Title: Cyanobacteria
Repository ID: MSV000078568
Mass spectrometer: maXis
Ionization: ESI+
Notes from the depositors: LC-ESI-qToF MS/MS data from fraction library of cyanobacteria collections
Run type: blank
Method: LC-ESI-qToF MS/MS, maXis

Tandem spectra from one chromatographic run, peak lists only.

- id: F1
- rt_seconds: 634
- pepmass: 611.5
"m/z","INTENSITY"
"129.0","3"
"185.1","3"
"185.9","3"
"214.1","3"
"227.0","6"
"231.2","3"
"233.0","3"
"240.9","3"
"323.8","3"
"372.2","3"
"393.2","3"
"404.9","5"
"429.3","3"
"429.4","4"
"438.7","3"
"475.5","3"
"510.6","3"
"530.8","3"
"541.8","4"
"566.6","3"
"576.4","7"
"576.9","4"
"582.4","5"
"603.9","3"
"606.8","3"
"608.8","3"
"609.0","4"
"609.1","4"
"609.3","3"
"609.4","4"
"609.5","3"
"611.4","83"
"611.9","100"
$$$$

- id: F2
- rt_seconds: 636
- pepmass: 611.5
"m/z","INTENSITY"
"144.6","3"
"159.0","2"
"173.2","4"
"201.0","2"
"215.1","3"
"226.9","3"
"231.2","2"
"247.2","2"
"247.7","3"
"249.2","4"
"252.9","3"
"282.3","2"
"291.2","3"
"310.3","2"
"378.9","3"
"404.9","3"
"405.9","3"
"406.9","2"
"479.1","2"
"493.4","2"
"510.5","4"
"520.6","3"
"544.0","2"
"546.4","2"
"554.6","2"
"576.9","3"
"601.4","3"
"604.2","2"
"606.4","3"
"608.6","2"
"609.5","3"
"609.9","2"
"611.3","5"
"611.4","100"
"611.7","3"
"611.9","47"
$$$$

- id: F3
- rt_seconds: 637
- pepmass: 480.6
"m/z","INTENSITY"
"223.1","4"
"226.3","4"
"227.0","4"
"235.1","4"
"242.3","3"
"249.2","4"
"257.3","4"
"267.1","4"
"267.7","5"
"271.3","5"
"311.2","4"
"320.0","4"
"369.2","5"
"415.0","4"
"436.5","4"
"441.3","4"
"442.3","4"
"472.3","4"
"480.5","100"
$$$$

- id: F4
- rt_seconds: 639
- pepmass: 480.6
"m/z","INTENSITY"
"184.9","4"
"193.9","4"
"227.0","4"
"228.3","5"
"242.3","12"
"243.3","3"
"254.3","3"
"256.3","3"
"266.3","4"
"270.3","3"
"286.3","4"
"288.9","3"
"302.2","4"
"385.2","3"
"409.5","3"
"413.3","4"
"441.3","4"
"441.4","4"
"442.3","3"
"480.3","4"
"480.3","4"
"480.5","100"
$$$$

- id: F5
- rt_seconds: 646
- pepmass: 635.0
"m/z","INTENSITY"
"85.7","6"
"111.2","8"
"159.0","29"
"225.0","7"
"227.0","100"
"228.0","11"
"247.9","6"
"250.6","5"
"269.0","6"
"287.2","6"
"294.9","6"
"355.3","6"
"361.1","6"
"362.9","87"
"363.0","6"
"364.9","6"
"374.9","6"
"380.3","6"
"414.8","7"
"424.8","5"
"430.9","57"
"431.9","9"
"498.9","18"
"499.9","6"
"518.1","6"
"536.8","6"
"558.6","7"
"569.2","8"
"592.3","6"
"601.2","6"
"604.0","8"
"604.4","6"
"631.4","5"
"631.5","10"
"632.7","6"
"633.4","9"
$$$$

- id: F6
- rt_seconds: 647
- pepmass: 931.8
"m/z","INTENSITY"
"159.0","10"
"227.0","10"
"456.8","5"
"503.2","22"
"511.6","9"
"521.3","18"
"533.2","6"
"537.2","7"
"565.2","24"
"566.2","10"
"566.3","18"
"566.9","5"
"567.3","7"
"593.3","16"
"594.3","11"
"595.3","8"
"606.2","26"
"607.3","13"
"608.3","22"
"653.3","23"
"654.3","13"
"655.3","9"
"659.3","25"
"702.9","5"
"796.8","11"
"799.6","8"
"802.6","5"
"864.8","8"
"865.5","9"
"866.5","8"
"867.8","5"
"885.6","11"
"886.6","10"
"887.6","7"
"927.6","6"
"931.6","100"
$$$$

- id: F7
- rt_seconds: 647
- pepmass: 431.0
"m/z","INTENSITY"
"61.2","7"
"135.1","9"
"159.0","13"
"184.9","7"
"200.8","6"
"226.9","100"
"252.9","7"
"294.9","13"
"305.1","6"
"311.3","8"
"320.9","12"
"333.2","6"
"362.9","14"
"363.9","6"
"364.9","6"
"386.9","6"
"393.4","7"
"421.9","7"
"428.2","7"
"429.2","7"
"429.2","6"
"429.3","16"
"431.2","10"
$$$$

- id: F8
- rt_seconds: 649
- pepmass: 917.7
"m/z","INTENSITY"
"226.9","9"
"242.9","4"
"430.9","5"
"478.3","5"
"480.3","6"
"495.6","4"
"521.3","8"
"535.3","4"
"551.3","6"
"552.3","10"
"553.3","4"
"559.2","4"
"565.2","12"
"566.2","7"
"566.9","5"
"567.3","5"
"577.3","9"
"578.3","9"
"579.3","35"
"580.3","21"
"581.3","4"
"591.3","12"
"592.3","10"
"607.3","12"
"636.3","3"
"637.3","8"
"638.3","11"
"639.3","35"
"640.3","13"
"641.3","5"
"790.0","4"
"799.5","6"
"885.6","4"
"887.6","4"
"915.6","22"
"917.6","100"
$$$$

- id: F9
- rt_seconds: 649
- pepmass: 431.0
"m/z","INTENSITY"
"156.3","5"
"157.0","5"
"159.0","14"
"159.3","5"
"184.9","6"
"227.0","100"
"228.0","6"
"235.1","6"
"252.9","5"
"281.1","5"
"311.3","5"
"320.9","5"
"362.9","4"
"428.2","11"
"428.3","6"
"428.7","5"
"429.2","5"
"431.3","7"
$$$$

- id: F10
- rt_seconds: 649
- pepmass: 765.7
"m/z","INTENSITY"
"102.3","7"
"159.0","9"
"225.2","6"
"227.0","28"
"242.9","6"
"273.2","5"
"299.1","5"
"314.3","7"
"325.3","5"
"362.9","5"
"374.5","6"
"413.2","6"
"430.9","9"
"431.9","9"
"481.1","5"
"497.3","22"
"498.9","11"
"509.3","16"
"509.3","6"
"510.3","8"
"511.3","12"
"522.6","5"
"564.5","5"
"566.9","7"
"673.4","5"
"702.4","6"
"703.8","5"
"732.6","5"
"746.5","6"
"762.0","5"
"762.6","6"
"763.4","6"
"763.5","10"
"765.5","17"
"765.5","100"
"765.7","6"
$$$$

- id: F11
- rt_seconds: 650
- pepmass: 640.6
"m/z","INTENSITY"
"176.0","6"
"226.9","27"
"229.0","7"
"283.3","11"
"299.0","8"
"326.8","6"
"363.9","7"
"371.2","7"
"455.0","7"
"457.4","6"
"489.8","10"
"499.9","6"
"503.5","7"
"505.2","6"
"505.8","8"
"507.1","7"
"508.1","7"
"538.6","6"
"544.2","9"
"571.4","6"
"572.3","7"
"601.5","6"
"604.9","7"
"606.4","7"
"636.7","6"
"637.5","8"
"637.5","9"
"638.1","8"
"638.5","8"
"638.6","10"
"640.3","6"
"640.4","100"
"640.6","8"
"640.7","7"
"640.8","7"
"640.9","61"
$$$$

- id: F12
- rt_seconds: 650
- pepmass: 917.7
"m/z","INTENSITY"
"159.0","4"
"227.0","12"
"357.5","4"
"362.9","5"
"465.2","4"
"480.2","8"
"503.2","6"
"504.2","4"
"521.2","6"
"531.2","6"
"549.3","4"
"552.3","12"
"553.3","5"
"559.2","4"
"565.2","17"
"566.2","9"
"577.3","9"
"579.3","23"
"580.3","17"
"581.3","6"
"591.3","13"
"592.3","6"
"607.3","14"
"608.3","8"
"636.3","4"
"638.3","5"
"639.3","38"
"640.3","16"
"641.3","5"
"799.5","4"
"800.6","4"
"830.6","5"
"844.5","4"
"914.7","4"
"915.6","26"
"917.6","100"
$$$$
